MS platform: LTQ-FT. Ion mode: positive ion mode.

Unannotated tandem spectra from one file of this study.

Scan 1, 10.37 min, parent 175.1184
{"peaks": [[158.004, 1.000], [156.981, 0.717], [115.953, 0.483], [129.961, 0.446], [69.951, 0.058]]}

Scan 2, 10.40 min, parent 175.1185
{"peaks": [[158.021, 1.000], [157.012, 0.781], [115.911, 0.484], [130.041, 0.401], [111.977, 0.070], [69.970, 0.069], [113.904, 0.047]]}

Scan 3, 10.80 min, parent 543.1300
{"peaks": [[458.516, 1.000], [290.773, 0.094]]}

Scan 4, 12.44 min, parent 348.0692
{"peaks": [[135.940, 1.000], [118.942, 0.055]]}

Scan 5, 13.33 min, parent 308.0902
{"peaks": [[178.946, 1.000], [161.910, 0.248], [233.059, 0.159], [290.161, 0.053]]}

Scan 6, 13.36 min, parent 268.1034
{"peaks": [[135.943, 1.000]]}

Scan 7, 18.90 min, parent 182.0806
{"peaks": [[164.920, 1.000], [135.960, 0.248]]}

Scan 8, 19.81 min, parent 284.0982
{"peaks": [[151.968, 1.000]]}

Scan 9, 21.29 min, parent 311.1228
{"peaks": [[182.009, 1.000], [165.028, 0.200], [294.079, 0.070], [136.065, 0.069]]}

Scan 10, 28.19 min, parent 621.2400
{"peaks": [[311.187, 1.000], [182.043, 0.059]]}

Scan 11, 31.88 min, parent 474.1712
{"peaks": [[327.145, 1.000], [345.213, 0.169], [456.200, 0.160]]}

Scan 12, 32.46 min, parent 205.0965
{"peaks": [[187.993, 1.000]]}
